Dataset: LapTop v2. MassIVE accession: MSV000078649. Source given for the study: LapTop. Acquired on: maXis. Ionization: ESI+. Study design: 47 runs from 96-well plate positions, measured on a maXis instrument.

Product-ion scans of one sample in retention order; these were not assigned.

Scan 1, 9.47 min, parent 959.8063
mz <- c(957.7051, 956.7107, 942.9291, 880.1147, 877.5856, 634.8892, 559.5247, 362.9291, 318.2268, 304.9728, 294.9398, 265.9622, 226.9861, 226.9517, 199.9644, 184.0671, 158.9635, 130.0106)
int <- c(189, 308, 155, 170, 162, 197, 158, 347, 182, 227, 290, 189, 155, 999, 158, 158, 338, 170)

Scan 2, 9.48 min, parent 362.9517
mz <- c(361.2783, 328.2214, 318.1299, 275.9334, 266.7131, 266.2716, 248.8868, 243.0968, 238.9429, 233.1048, 231.0509, 226.9509, 196.0630, 158.9639, 157.0960, 129.9875, 126.0925, 90.9793)
int <- c(279, 283, 175, 248, 198, 185, 189, 288, 257, 153, 194, 999, 185, 635, 211, 171, 234, 185)

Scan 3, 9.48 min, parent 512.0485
mz <- c(484.6936, 469.3644, 453.2570, 452.2076, 377.2247, 369.7654, 304.9822, 269.0337, 265.9699, 261.1244, 243.9361, 226.9509, 171.9707, 158.9664, 132.9859, 128.9444, 107.9648, 96.0907)
int <- c(400, 999, 369, 338, 354, 338, 438, 300, 346, 284, 284, 384, 346, 653, 307, 376, 338, 338)

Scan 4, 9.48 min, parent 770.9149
mz <- c(768.5759, 768.5217, 767.5419, 747.5255, 499.3649, 487.3020, 486.2949, 485.2819, 400.7501, 362.9236, 357.2092, 353.1915, 294.9435, 262.2465, 227.9586, 226.9513, 158.9636, 129.9897)
int <- c(138, 99, 109, 114, 150, 123, 121, 327, 109, 439, 112, 104, 140, 126, 107, 999, 323, 116)

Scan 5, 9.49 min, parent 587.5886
mz <- c(585.4709, 585.3800, 547.3784, 507.3680, 474.6548, 334.1964, 333.2015, 288.1629, 287.1473, 275.1676, 265.9602, 255.2325, 227.9570, 226.9509, 205.1542, 202.1603, 197.9722, 158.9645)
int <- c(330, 322, 305, 364, 389, 347, 999, 296, 330, 339, 364, 347, 355, 593, 432, 322, 347, 355)

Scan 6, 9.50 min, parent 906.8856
mz <- c(903.6769, 874.1042, 873.1132, 872.6152, 775.6342, 585.8514, 573.3754, 498.8985, 430.9172, 364.9286, 362.9271, 324.2166, 294.9409, 294.1068, 265.9568, 226.9505, 158.9657, 129.9852)
int <- c(219, 132, 244, 186, 78, 81, 94, 238, 320, 127, 302, 92, 179, 108, 100, 999, 441, 135)

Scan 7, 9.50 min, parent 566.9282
mz <- c(565.0518, 564.4205, 564.3828, 499.3648, 363.1454, 310.3110, 298.9212, 295.0864, 283.2817, 282.2780, 243.9484, 227.9630, 226.9495, 158.9909, 158.9636, 133.0914, 112.0210, 80.8675)
int <- c(111, 109, 129, 114, 109, 148, 119, 109, 148, 129, 114, 114, 999, 233, 523, 119, 145, 109)

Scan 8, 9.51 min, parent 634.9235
mz <- c(632.4970, 632.4532, 631.4742, 631.4538, 568.8939, 503.3043, 440.3152, 431.9266, 430.9174, 362.9261, 304.0555, 228.9570, 227.9529, 226.9519, 215.0837, 211.1386, 158.9638, 126.8461)
int <- c(76, 87, 64, 65, 60, 70, 75, 62, 117, 181, 64, 58, 73, 999, 70, 66, 264, 60)

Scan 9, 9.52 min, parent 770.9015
mz <- c(768.0529, 757.2701, 689.4705, 515.3188, 486.3068, 485.2953, 430.9105, 362.9266, 294.9377, 280.2647, 273.1792, 227.9520, 226.9509, 184.0706, 159.9781, 158.9650, 129.9867, 90.9770)
int <- c(84, 83, 80, 105, 83, 118, 233, 305, 101, 90, 105, 124, 999, 97, 82, 542, 94, 143)

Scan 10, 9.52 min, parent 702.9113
mz <- c(700.4833, 657.6257, 590.4050, 447.2742, 362.9238, 355.1081, 345.1954, 265.9530, 227.9540, 226.9517, 226.9048, 216.9224, 199.8487, 198.0005, 186.9850, 169.0937, 158.9650, 158.0198)
int <- c(61, 63, 81, 60, 109, 63, 60, 60, 123, 999, 59, 75, 72, 65, 76, 68, 460, 86)

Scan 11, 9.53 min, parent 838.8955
mz <- c(835.5851, 835.0648, 770.8635, 757.0322, 702.8685, 634.8745, 616.3706, 566.8884, 499.9103, 498.9007, 431.9007, 430.9137, 363.9271, 362.9274, 294.9350, 265.9655, 226.9513, 158.9640)
int <- c(104, 118, 86, 193, 106, 147, 73, 219, 89, 251, 95, 493, 87, 451, 123, 130, 999, 170)

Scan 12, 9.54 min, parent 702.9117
mz <- c(586.5101, 492.3990, 430.9200, 415.2663, 377.2250, 362.9278, 361.2352, 341.0549, 307.1847, 294.9381, 292.9999, 265.9734, 252.8729, 227.9572, 226.9527, 158.9634, 158.9359, 82.0666)
int <- c(61, 52, 103, 52, 62, 213, 77, 52, 60, 67, 51, 61, 83, 58, 999, 545, 75, 59)

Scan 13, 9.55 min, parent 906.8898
mz <- c(903.6827, 873.6136, 873.1080, 872.7007, 872.6292, 870.6165, 864.6068, 631.4950, 611.3792, 498.9035, 456.9141, 430.9155, 362.9246, 294.9398, 265.9612, 226.9518, 158.9630, 125.0965)
int <- c(74, 124, 85, 70, 95, 69, 67, 71, 82, 106, 69, 214, 355, 79, 67, 999, 293, 89)

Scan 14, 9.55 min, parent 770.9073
mz <- c(767.5268, 767.4492, 752.6052, 634.8694, 566.8934, 498.8990, 430.9166, 363.9251, 362.9773, 362.9270, 296.9356, 294.9335, 265.9653, 265.1341, 262.2535, 234.0959, 226.9512, 158.9632)
int <- c(67, 114, 110, 79, 115, 155, 563, 80, 71, 501, 64, 179, 86, 83, 146, 62, 999, 189)

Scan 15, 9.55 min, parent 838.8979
mz <- c(837.0925, 835.5966, 835.0745, 770.8562, 702.8566, 654.5538, 634.8706, 566.8886, 498.9009, 432.9166, 431.9107, 430.9116, 362.9255, 294.9417, 226.9514, 159.0011, 158.9631, 148.8453)
int <- c(82, 86, 73, 77, 100, 68, 171, 265, 337, 134, 66, 482, 446, 70, 999, 70, 124, 75)

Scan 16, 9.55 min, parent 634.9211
mz <- c(632.9901, 632.4698, 621.4460, 599.4650, 525.3067, 430.9116, 412.1883, 407.2815, 364.9282, 362.9867, 362.9221, 303.1447, 273.1626, 226.9513, 171.8665, 158.9638, 110.9713, 62.0587)
int <- c(144, 80, 80, 80, 78, 142, 89, 84, 107, 89, 107, 77, 100, 999, 82, 547, 82, 84)

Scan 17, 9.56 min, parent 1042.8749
mz <- c(1040.6846, 909.6349, 906.8411, 838.8489, 770.8626, 702.8617, 673.8695, 634.8736, 566.8829, 498.8996, 430.9104, 362.9253, 294.9362, 226.9525, 172.1378, 163.1120, 158.9611, 149.0176)
int <- c(197, 169, 320, 204, 404, 266, 188, 514, 726, 532, 999, 514, 257, 761, 169, 185, 244, 188)

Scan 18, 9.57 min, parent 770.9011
mz <- c(761.3190, 572.0531, 542.0323, 498.9113, 485.3509, 485.2752, 430.9133, 362.9259, 357.2470, 271.3350, 263.2530, 262.2552, 227.9548, 226.9512, 213.9830, 158.9643, 110.0930, 66.9743)
int <- c(63, 78, 70, 89, 84, 71, 112, 288, 65, 62, 80, 226, 110, 999, 63, 661, 62, 65)

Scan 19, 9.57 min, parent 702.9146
mz <- c(700.5334, 666.7800, 566.8759, 437.1876, 430.9143, 362.9225, 294.9370, 265.9702, 228.9568, 228.9070, 227.9594, 226.9511, 179.9498, 159.9625, 158.9650, 122.9858, 117.9012, 81.9747)
int <- c(72, 53, 59, 54, 77, 129, 141, 56, 61, 51, 79, 999, 59, 55, 605, 53, 60, 51)

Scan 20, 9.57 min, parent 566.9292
mz <- c(565.3854, 545.7703, 362.9179, 337.2755, 312.2556, 294.9433, 284.2636, 283.2744, 267.2690, 227.9514, 226.9530, 216.9164, 162.9546, 161.0210, 158.9630, 158.9108, 129.9881, 63.0211)
int <- c(125, 67, 130, 74, 93, 81, 79, 71, 73, 168, 999, 81, 76, 85, 478, 82, 65, 74)

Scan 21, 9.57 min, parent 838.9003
mz <- c(836.5895, 805.5475, 757.5214, 716.6188, 566.8877, 498.8978, 430.9125, 429.9250, 362.9249, 326.2935, 294.9317, 265.9684, 227.9617, 226.9508, 226.8777, 181.0612, 159.9830, 158.9628)
int <- c(48, 67, 50, 41, 52, 68, 195, 40, 331, 46, 58, 41, 48, 999, 40, 44, 42, 364)

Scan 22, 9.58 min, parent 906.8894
mz <- c(904.6901, 873.6468, 873.1153, 872.6072, 770.8394, 702.8531, 635.8894, 634.8690, 566.8898, 499.8857, 498.9000, 431.9232, 430.9110, 362.9276, 294.9436, 226.9529, 187.1018, 158.9614)
int <- c(115, 124, 133, 146, 170, 164, 148, 438, 381, 142, 341, 191, 913, 744, 182, 999, 111, 197)

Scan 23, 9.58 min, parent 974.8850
mz <- c(972.7095, 971.6763, 696.4750, 670.3535, 634.8781, 566.8870, 498.9013, 430.9127, 362.9271, 347.1006, 301.2089, 294.9366, 287.0296, 230.9332, 226.9519, 217.1214, 193.1255, 158.9628)
int <- c(62, 62, 57, 53, 114, 63, 146, 326, 408, 54, 57, 82, 65, 55, 999, 62, 53, 307)

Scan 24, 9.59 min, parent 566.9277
mz <- c(564.7184, 430.9148, 375.0341, 366.9716, 366.0312, 296.3244, 295.0934, 282.3006, 282.2687, 273.1689, 226.9498, 225.8781, 218.9123, 216.9162, 174.0134, 158.9639, 157.1957, 90.9768)
int <- c(131, 108, 113, 120, 118, 115, 118, 133, 131, 110, 999, 115, 138, 108, 115, 843, 110, 320)

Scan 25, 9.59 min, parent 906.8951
mz <- c(904.6571, 873.6225, 873.1003, 830.5317, 702.8582, 610.1942, 553.9253, 498.9005, 430.9148, 401.9572, 363.9363, 362.9268, 294.9341, 286.9896, 227.9577, 226.9523, 169.0729, 158.9639)
int <- c(50, 53, 54, 45, 53, 43, 47, 84, 271, 44, 52, 209, 50, 60, 73, 999, 47, 376)

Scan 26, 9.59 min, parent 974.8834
mz <- c(972.7201, 971.6991, 925.5245, 643.4916, 566.8975, 498.8973, 490.1758, 430.9096, 420.8786, 362.9265, 353.4345, 294.9400, 294.8884, 227.9532, 226.9512, 203.8546, 158.9650, 90.9774)
int <- c(52, 44, 38, 38, 76, 127, 42, 327, 40, 251, 38, 93, 38, 49, 999, 42, 119, 42)

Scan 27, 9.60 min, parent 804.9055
mz <- c(801.6044, 784.8718, 780.7380, 770.8406, 757.7068, 702.8537, 670.6516, 634.8731, 498.9020, 469.9238, 430.9135, 422.8860, 401.9328, 362.9231, 313.0395, 294.9381, 226.9517, 158.9597)
int <- c(207, 133, 113, 135, 142, 124, 131, 212, 227, 170, 709, 170, 140, 663, 129, 157, 999, 268)

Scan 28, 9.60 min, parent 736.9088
mz <- c(735.4013, 733.3207, 716.8204, 710.1542, 702.8596, 634.8756, 566.8971, 510.9082, 498.8871, 430.9158, 363.9294, 362.9254, 294.9379, 265.9655, 228.9524, 226.9504, 158.9606, 90.9736)
int <- c(105, 105, 119, 115, 122, 214, 126, 103, 200, 718, 107, 427, 150, 122, 134, 999, 288, 136)

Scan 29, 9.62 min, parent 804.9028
mz <- c(770.8393, 702.8716, 696.7683, 634.8673, 566.8890, 537.9238, 499.9028, 498.9019, 431.9200, 430.9116, 401.9486, 362.9261, 294.9434, 265.9601, 226.9525, 158.9647, 118.9137, 79.0043)
int <- c(114, 103, 59, 84, 140, 60, 84, 233, 101, 532, 63, 454, 163, 81, 999, 202, 56, 56)

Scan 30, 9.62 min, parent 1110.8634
mz <- c(1108.8320, 1107.8138, 1076.7900, 1042.7999, 974.8161, 906.8230, 838.8365, 770.8551, 703.8527, 702.8605, 634.8799, 566.8890, 498.9027, 430.9103, 362.9251, 226.9511, 158.9598, 90.9793)
int <- c(85, 153, 129, 162, 416, 194, 325, 380, 84, 243, 295, 248, 396, 566, 380, 999, 167, 89)

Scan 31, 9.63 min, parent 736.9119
mz <- c(734.0503, 733.3201, 702.8724, 698.9642, 635.8694, 634.8754, 566.8879, 499.9010, 498.9025, 430.9137, 363.9321, 362.9279, 294.9377, 265.9608, 243.9485, 227.9628, 226.9517, 158.9672)
int <- c(44, 52, 92, 47, 79, 109, 191, 56, 114, 351, 92, 355, 67, 125, 44, 60, 999, 190)

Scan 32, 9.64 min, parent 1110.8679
mz <- c(1043.3027, 1042.8094, 974.8185, 907.8177, 906.8303, 838.8375, 770.8481, 703.8658, 702.8651, 634.8841, 634.8718, 566.8882, 498.9058, 430.9130, 362.9247, 227.9530, 226.9515, 158.9647)
int <- c(116, 255, 234, 130, 302, 333, 200, 142, 331, 225, 184, 451, 365, 783, 559, 154, 999, 233)

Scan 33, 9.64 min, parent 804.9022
mz <- c(801.5714, 783.8761, 770.8609, 706.4031, 702.8604, 634.8727, 566.8915, 498.9619, 498.9034, 469.9288, 431.9107, 430.9123, 363.9317, 362.9246, 294.9380, 226.9512, 158.9649, 90.9794)
int <- c(72, 49, 71, 55, 78, 277, 145, 56, 203, 88, 92, 478, 98, 420, 110, 999, 404, 54)

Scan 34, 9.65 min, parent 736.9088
mz <- c(702.8676, 634.8737, 566.8892, 498.9056, 469.9225, 469.9147, 431.9155, 430.9155, 381.3459, 362.9258, 326.9838, 294.9366, 265.9611, 227.9553, 226.9522, 165.9280, 158.9643, 109.9014)
int <- c(74, 147, 137, 117, 37, 39, 83, 434, 38, 668, 42, 102, 54, 88, 999, 41, 250, 54)

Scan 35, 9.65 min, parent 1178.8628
mz <- c(1144.8159, 1110.7841, 1042.7880, 987.9431, 974.8246, 906.8345, 838.8449, 770.8550, 702.8674, 634.8759, 567.8851, 566.8901, 498.9003, 430.9140, 362.9275, 294.9436, 226.9539, 158.9662)
int <- c(173, 162, 207, 105, 203, 183, 119, 332, 260, 407, 126, 472, 208, 345, 281, 122, 999, 124)

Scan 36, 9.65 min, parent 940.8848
mz <- c(906.8188, 838.8421, 770.8459, 704.8818, 702.8640, 688.5162, 634.8776, 566.8892, 498.9024, 431.9257, 430.9128, 364.9288, 362.9274, 294.9486, 294.9399, 227.9523, 226.9521, 158.9647)
int <- c(89, 120, 91, 75, 133, 57, 225, 230, 234, 73, 452, 96, 340, 67, 58, 74, 999, 222)

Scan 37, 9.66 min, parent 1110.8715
mz <- c(1009.8109, 1008.8199, 982.2633, 974.8125, 906.8401, 838.8513, 787.5829, 770.8436, 702.9228, 702.8636, 634.8714, 566.8846, 498.9007, 430.9134, 363.9391, 362.9295, 226.9546, 158.9606)
int <- c(247, 340, 212, 225, 315, 485, 196, 414, 357, 732, 732, 684, 421, 999, 202, 745, 700, 418)

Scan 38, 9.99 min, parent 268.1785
mz <- c(256.7628, 249.1365, 239.9921, 228.8706, 221.1008, 208.9454, 203.8545, 184.0567, 169.9218, 166.0123, 165.1218, 155.1430, 150.9364, 150.0070, 121.1161, 116.9593, 113.9628, 109.0959)
int <- c(711, 880, 880, 728, 677, 779, 745, 711, 829, 812, 948, 829, 999, 728, 762, 728, 762, 728)
